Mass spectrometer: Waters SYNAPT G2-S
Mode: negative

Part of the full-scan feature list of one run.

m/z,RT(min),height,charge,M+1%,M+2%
843.412,8.92,2.9e3,1,48,16
353.200,8.94,1.5e4,1,18,-
542.310,8.94,2.9e3,-,-,-
645.324,8.95,1.6e5,1,24,5
275.168,8.95,1.2e4,1,16,5
713.311,8.95,8.8e3,1,31,6
785.241,8.95,2.3e3,-,-,-
745.249,8.95,2.2e3,1,55,-
597.303,8.95,1.7e3,1,31,-
311.168,9.00,2.3e4,1,17,4
453.262,9.00,5.4e3,1,24,-
397.226,9.02,1.1e4,1,19,-
614.535,9.02,5.1e3,-,-,-
833.607,9.02,2.7e3,-,-,-
858.676,9.02,1.6e3,-,-,-
568.530,9.03,5.3e3,1,41,-
805.576,9.03,2.4e3,1,60,-
451.245,9.03,1.7e3,-,-,-
578.218,9.05,1.7e3,-,-,-
441.252,9.07,6.7e3,1,18,-
599.319,9.07,5.8e3,-,-,-
825.401,9.07,3.0e3,-,-,-
604.506,9.07,2.8e3,-,-,-
483.272,9.08,2.4e5,1,19,4
551.259,9.08,1.1e4,1,26,7
255.233,9.08,6.0e3,1,20,-
583.197,9.08,4.1e3,1,42,-
623.189,9.08,3.5e3,1,33,-
713.350,9.08,3.5e3,1,42,-
671.340,9.10,6.9e3,1,43,-
466.305,9.10,1.8e3,-,-,-
753.381,9.14,2.1e4,1,35,11
832.603,9.14,5.3e3,-,-,-
323.189,9.14,4.2e3,-,-,-
281.248,9.14,2.8e3,-,-,-
529.307,9.14,1.6e3,-,-,-
701.350,9.15,4.5e3,1,37,-
769.376,9.15,3.6e3,1,41,-
99.926,9.15,2.9e3,-,-,-
771.391,9.15,2.2e3,1,44,-
685.353,9.15,2.0e3,1,48,-
421.226,9.18,1.2e5,1,18,6
489.213,9.18,2.8e3,-,-,-
600.321,9.20,2.1e3,-,-,-
739.365,9.20,1.8e3,-,-,-
683.339,9.22,6.2e3,1,35,-
620.423,9.22,3.8e3,-,-,-
809.402,9.22,2.1e3,1,39,-
293.179,9.23,6.7e4,1,14,4
509.287,9.23,2.8e4,1,21,-
361.166,9.23,1.6e3,-,-,-
715.365,9.25,5.0e3,1,40,14
615.333,9.25,2.5e3,-,-,-
697.355,9.27,2.7e4,1,35,9
807.391,9.27,6.8e3,1,44,-
367.215,9.27,3.2e3,-,-,-
499.301,9.27,1.7e3,-,-,-
619.420,9.28,9.2e3,-,-,-
659.339,9.28,6.4e3,1,36,-
511.267,9.28,5.4e3,1,30,-
614.329,9.30,8.2e3,-,-,-
804.573,9.30,4.8e3,-,-,-
117.929,9.30,3.0e3,-,-,-
367.358,9.30,1.9e3,-,-,-
467.277,9.32,3.3e4,1,23,6
765.340,9.32,1.6e3,-,-,-
751.365,9.34,6.1e3,1,38,-
765.380,9.34,3.5e3,1,54,-
325.184,9.36,2.3e4,1,18,6
821.406,9.36,3.7e3,1,50,-
480.308,9.38,5.9e3,1,29,-
793.410,9.40,3.4e3,1,52,-
361.201,9.40,1.9e3,-,-,-
538.315,9.40,1.9e3,-,-,-
609.391,9.40,1.6e3,1,39,35
116.928,9.42,2.4e4,-,-,-
497.287,9.42,1.2e4,1,26,-
723.370,9.43,6.7e3,1,43,-
524.297,9.43,2.3e3,-,-,-
811.555,9.43,1.8e3,-,-,-
812.530,9.43,1.6e3,-,-,-
539.298,9.45,1.9e4,1,24,-
522.282,9.45,1.6e4,1,26,-
493.292,9.45,1.1e4,1,27,10
544.265,9.45,2.3e3,1,31,-
435.251,9.45,1.8e3,-,-,-
337.205,9.47,1.2e4,1,17,-
725.385,9.48,2.9e3,-,-,-
680.383,9.50,2.3e3,-,-,-
673.344,9.52,5.1e3,1,40,17
621.300,9.52,1.9e3,1,44,-
216.854,9.55,2.6e3,-,-,-
1025.463,9.55,2.2e3,-,-,-
749.385,9.55,2.2e3,-,-,-
307.194,9.58,1.2e4,1,18,-
381.231,9.58,9.8e3,1,17,-
524.279,9.58,1.6e3,-,-,-
810.548,9.62,5.7e3,-,-,-
500.276,9.62,3.3e3,-,-,-
965.516,9.62,1.6e3,1,55,-
673.352,9.63,9.8e3,1,38,-
739.401,9.63,4.0e3,-,-,-
902.516,9.63,1.6e3,-,-,-
506.324,9.63,1.6e3,-,-,-
425.257,9.65,3.8e3,1,24,-
871.531,9.65,2.0e3,-,-,-
553.313,9.67,4.8e4,1,27,5
409.235,9.67,2.2e3,-,-,-
925.503,9.67,1.7e3,1,44,-
469.283,9.68,2.5e3,-,-,-
438.263,9.68,1.9e3,-,-,-
740.404,9.68,1.9e3,-,-,-
481.293,9.68,1.7e3,-,-,-
661.339,9.70,3.0e3,1,69,37
663.477,9.70,2.4e3,-,-,-
339.199,9.73,1.1e4,1,20,-
303.200,9.73,6.6e3,1,19,-
492.344,9.73,1.7e3,-,-,-
513.309,9.73,1.7e3,-,-,-
607.420,9.75,6.5e3,1,40,12
476.277,9.75,2.4e3,-,-,-
776.383,9.75,1.9e3,1,42,-
664.344,9.76,2.4e3,1,43,-
511.303,9.78,1.3e4,1,26,-
614.329,9.78,8.8e3,1,27,-
351.220,9.78,5.4e3,1,20,-
832.504,9.78,1.8e3,-,-,-
270.207,9.80,9.7e3,1,17,-
463.290,9.80,2.3e3,-,-,-
474.361,9.80,1.9e3,-,-,-
437.266,9.80,1.6e3,-,-,-
295.227,9.82,1.6e4,1,19,-
363.216,9.82,2.1e3,-,-,-
678.359,9.83,1.9e3,1,49,-
925.494,9.83,1.6e3,-,-,-
808.505,9.83,1.6e3,-,-,-
810.525,9.85,5.6e3,-,-,-
778.513,9.87,7.3e3,-,-,-
395.246,9.88,4.0e3,-,-,-
954.538,9.88,3.7e3,-,-,-
969.549,9.88,3.0e3,1,52,-
473.281,9.88,2.7e3,1,35,-
537.323,9.88,2.6e3,-,-,-
567.329,9.91,1.1e4,1,36,8
321.210,9.91,3.5e3,1,19,-
903.522,9.91,1.6e3,-,-,-
293.212,9.93,5.2e3,1,18,-
968.539,9.93,2.4e3,-,-,-
769.513,9.93,1.6e3,-,-,-
782.516,9.95,1.7e4,-,-,-
608.319,9.95,3.1e3,-,-,-
648.459,9.95,2.8e3,-,-,-
955.544,9.95,2.3e3,1,39,-
811.528,9.96,2.9e3,-,-,-
439.272,9.96,2.1e3,-,-,-
799.541,9.96,1.7e3,-,-,-
523.310,9.98,3.6e3,1,31,-
947.509,9.98,2.7e3,-,-,-
965.519,9.98,2.6e3,-,-,-
783.519,10.00,7.6e3,-,-,-
967.535,10.00,4.3e3,-,-,-
981.515,10.00,3.0e3,-,-,-
622.334,10.00,2.1e3,-,-,-
964.507,10.00,1.9e3,-,-,-
953.534,10.02,7.0e3,-,-,-
830.588,10.05,5.4e3,-,-,-
779.516,10.05,3.5e3,-,-,-
812.540,10.05,2.7e3,-,-,-
763.518,10.05,2.3e3,-,-,-
808.529,10.05,1.9e3,-,-,-
795.518,10.05,1.7e3,-,-,-
929.534,10.05,1.6e3,1,51,-
784.521,10.07,2.8e3,-,-,-
752.511,10.07,2.1e3,-,-,-
927.520,10.07,1.8e3,-,-,-
864.516,10.07,1.7e3,-,-,-
523.310,10.10,3.6e3,-,-,-
963.504,10.10,2.9e3,-,-,-
736.516,10.11,8.8e3,1,48,14
452.277,10.13,5.5e3,-,-,-
951.538,10.15,3.6e3,1,42,-
536.382,10.17,1.6e3,-,-,-
794.511,10.18,2.3e3,-,-,-
588.429,10.20,1.9e3,-,-,-
901.542,10.22,2.7e3,-,-,-
762.531,10.23,2.8e3,-,-,-
950.529,10.23,2.0e3,-,-,-
910.464,10.23,1.7e3,1,77,-
762.399,10.23,1.6e3,1,68,-
811.546,10.25,6.3e3,1,32,-
477.304,10.25,4.6e3,-,-,-
134.895,10.25,2.2e3,-,-,-
468.309,10.25,1.8e3,-,-,-
831.499,10.28,2.5e3,-,-,-
933.527,10.28,2.0e3,-,-,-
893.537,10.28,1.7e3,1,48,-
810.541,10.30,1.4e4,1,36,-
537.325,10.30,2.5e3,-,-,-
932.518,10.30,1.9e3,-,-,-
902.541,10.31,1.8e3,-,-,-
909.546,10.33,7.4e3,1,60,-
295.227,10.33,3.9e3,-,-,-
871.532,10.33,3.7e3,1,51,-
899.562,10.33,2.7e3,-,-,-
673.339,10.33,2.3e3,-,-,-
869.549,10.33,2.2e3,-,-,-
885.547,10.35,4.3e5,1,46,21
796.532,10.35,5.8e4,1,39,11
861.547,10.35,5.0e4,-,-,-
833.516,10.35,3.0e4,-,-,-
835.530,10.35,2.6e4,-,-,-
859.530,10.35,2.5e4,1,42,-
883.531,10.35,2.3e4,1,52,-
857.515,10.35,2.2e4,1,50,-
865.500,10.35,9.3e3,-,-,-
911.560,10.35,5.7e3,1,49,29
619.420,10.35,5.5e3,1,39,-
931.516,10.35,3.2e3,-,-,-
807.503,10.35,2.8e3,1,78,-
847.532,10.35,2.5e3,-,-,-
768.499,10.35,2.2e3,-,-,-
863.436,10.35,1.7e3,-,-,-
877.505,10.37,2.3e3,1,57,-
816.438,10.37,1.9e3,1,42,-
581.344,10.37,1.7e3,-,-,-
807.410,10.38,3.1e3,-,-,-
952.543,10.38,1.8e3,-,-,-
862.550,10.40,2.0e4,1,30,8
896.458,10.40,4.7e3,1,55,28
933.441,10.40,3.8e3,-,-,-
873.454,10.40,2.4e3,-,-,-
875.472,10.40,2.1e3,-,-,-
842.460,10.40,1.9e3,-,-,-
822.517,10.40,1.9e3,1,44,-
821.518,10.40,1.8e3,-,-,-
963.492,10.40,1.7e3,-,-,-
958.445,10.42,1.9e3,-,-,-
847.440,10.43,1.5e4,-,-,-
949.525,10.43,4.5e3,-,-,-
489.259,10.43,3.6e3,1,21,-
777.400,10.43,2.7e3,1,58,-
985.472,10.46,4.3e4,-,-,-
935.454,10.46,4.3e3,-,-,-
961.471,10.48,6.4e3,-,-,-
957.441,10.48,3.0e3,-,-,-
494.361,10.48,2.9e3,-,-,-
812.554,10.48,1.7e3,-,-,-
965.425,10.50,3.8e3,1,73,-
959.455,10.50,3.6e3,1,61,-
873.544,10.50,2.1e3,-,-,-
934.447,10.51,3.9e3,-,-,-
936.457,10.51,3.2e3,1,41,-
533.291,10.51,2.5e3,-,-,-
809.516,10.51,2.2e3,-,-,-
489.277,10.51,1.6e3,-,-,-
986.475,10.55,2.5e4,1,56,20
490.356,10.55,4.3e3,1,32,-
984.465,10.55,2.9e3,-,-,-
812.543,10.55,2.2e3,-,-,-
983.480,10.55,2.1e3,-,-,-
790.429,10.57,1.6e3,-,-,-
819.411,10.57,1.6e3,1,59,-
493.335,10.58,1.8e4,1,30,-
866.504,10.58,5.0e3,1,55,-
962.474,10.58,4.0e3,1,48,-
910.457,10.58,2.8e3,-,-,-
766.550,10.60,2.9e3,-,-,-
478.305,10.60,1.9e3,-,-,-
848.443,10.62,8.3e3,1,44,-
465.338,10.62,2.6e3,-,-,-
967.434,10.62,1.7e3,-,-,-
489.259,10.65,5.4e3,1,32,-
821.424,10.65,2.6e3,-,-,-
537.327,10.68,9.5e3,-,-,-
491.320,10.68,8.2e3,1,29,-
845.427,10.68,3.3e3,1,68,-
255.233,10.68,3.2e3,-,-,-
671.524,10.68,2.5e3,1,56,-
775.510,10.68,1.9e3,-,-,-
983.461,10.70,4.4e3,-,-,-
780.518,10.70,2.4e3,-,-,-
764.548,10.71,1.3e4,1,50,-
741.526,10.73,1.6e3,-,-,-
575.453,10.75,7.5e3,-,-,-
810.525,10.75,6.5e3,-,-,-
764.498,10.75,2.8e3,-,-,-
465.304,10.77,5.5e5,1,25,7
618.473,10.77,4.4e3,-,-,-
590.469,10.78,2.6e3,-,-,-
482.338,10.78,1.6e3,-,-,-
574.450,10.80,2.1e4,-,-,-
845.444,10.83,1.8e3,-,-,-
808.414,10.83,1.6e3,-,-,-
811.528,10.85,3.0e3,-,-,-
606.461,10.86,1.8e3,-,-,-
619.478,10.86,1.6e3,-,-,-
489.276,10.88,2.2e3,1,38,-
576.452,10.91,2.5e3,-,-,-
381.337,10.93,2.1e4,1,24,7
473.282,10.95,1.7e4,1,30,6
841.438,10.95,2.2e3,-,-,-
737.493,10.95,1.7e3,-,-,-
743.538,10.95,1.7e3,-,-,-
808.533,10.95,1.6e3,-,-,-
837.480,10.97,2.7e3,1,58,-
602.445,10.98,6.9e4,1,33,27
814.431,10.98,8.9e3,-,-,-
873.457,10.98,2.6e3,-,-,-
910.455,10.98,2.4e3,1,49,-
838.431,10.98,2.3e3,1,66,-
704.490,10.98,1.7e3,-,-,-
355.321,11.01,3.8e4,1,22,3
621.436,11.01,4.6e3,1,37,-
840.445,11.01,2.8e3,1,61,-
764.513,11.01,2.6e3,-,-,-
816.527,11.01,1.7e3,-,-,-
833.426,11.03,1.9e3,-,-,-
788.521,11.03,1.7e3,-,-,-
815.433,11.05,5.0e3,1,53,20
751.486,11.05,4.2e3,1,48,-
350.237,11.05,2.7e3,-,-,-
793.395,11.05,2.4e3,-,-,-
793.502,11.05,1.6e3,-,-,-
750.482,11.10,9.6e3,-,-,-
337.311,11.10,4.8e3,1,26,-
780.527,11.10,3.0e3,-,-,-
736.492,11.10,2.5e3,-,-,-
689.476,11.10,1.6e3,-,-,-
479.356,11.11,1.7e3,-,-,-
793.518,11.13,1.8e3,-,-,-
705.494,11.13,1.7e3,-,-,-
679.454,11.13,1.6e3,-,-,-
311.295,11.15,1.5e4,1,21,-
590.447,11.17,3.9e3,-,-,-
691.490,11.17,2.6e3,-,-,-
792.552,11.17,1.8e3,-,-,-
586.450,11.17,1.7e3,1,53,-
730.575,11.17,1.6e3,1,43,-
588.466,11.19,2.3e4,1,34,-
616.460,11.19,1.1e4,1,39,-
723.497,11.19,4.6e3,-,-,-
763.511,11.19,3.7e3,-,-,-
818.514,11.19,3.3e3,-,-,-
789.505,11.19,2.9e3,-,-,-
803.535,11.19,2.6e3,-,-,-
731.486,11.19,2.4e3,-,-,-
560.435,11.19,2.0e3,1,51,-
809.511,11.19,1.8e3,-,-,-
817.557,11.19,1.8e3,1,61,-
712.491,11.19,1.6e3,-,-,-
693.470,11.21,9.6e3,-,-,-
690.509,11.21,5.7e3,1,51,20
816.501,11.21,3.9e3,-,-,-
717.515,11.21,2.7e3,-,-,-
843.528,11.21,2.5e3,-,-,-
691.455,11.21,2.2e3,-,-,-
841.508,11.21,2.2e3,-,-,-
821.420,11.21,1.7e3,-,-,-
839.486,11.21,1.6e3,-,-,-
733.501,11.23,7.8e3,-,-,-
663.460,11.23,2.5e3,-,-,-
704.491,11.23,2.3e3,-,-,-
673.480,11.23,2.3e3,-,-,-
910.626,11.23,2.2e3,1,43,-
826.557,11.23,2.2e3,-,-,-
493.371,11.23,2.0e3,-,-,-
749.495,11.23,2.0e3,-,-,-
479.319,11.25,4.8e4,1,27,12
740.521,11.25,1.2e4,1,55,-
742.535,11.25,5.2e3,-,-,-
759.516,11.25,3.2e3,-,-,-
766.526,11.25,3.0e3,-,-,-
678.479,11.25,2.9e3,-,-,-
808.502,11.25,2.7e3,-,-,-
743.485,11.25,2.0e3,1,66,-
838.546,11.25,1.8e3,-,-,-
576.456,11.25,1.7e3,-,-,-
736.517,11.26,6.7e4,1,41,27
714.506,11.26,3.6e4,-,-,-
495.350,11.26,1.2e4,1,36,13
491.320,11.26,1.1e4,1,31,-
468.321,11.26,6.0e3,1,16,-
815.496,11.26,6.0e3,-,-,-
817.510,11.26,5.3e3,-,-,-
774.534,11.26,3.9e3,-,-,-
699.495,11.26,3.6e3,1,53,-
790.531,11.26,3.2e3,1,68,87
831.592,11.26,2.8e3,-,-,-
762.505,11.26,2.4e3,-,-,-
720.489,11.26,2.2e3,-,-,-
802.559,11.26,2.2e3,-,-,-
750.529,11.26,2.1e3,1,44,-
731.523,11.26,2.1e3,-,-,-
649.445,11.26,1.9e3,1,40,-
764.519,11.28,4.0e3,-,-,-
734.503,11.28,3.7e3,1,58,-
691.505,11.28,3.3e3,-,-,-
770.567,11.28,2.2e3,1,55,-
725.506,11.28,1.8e3,-,-,-
777.524,11.28,1.8e3,-,-,-
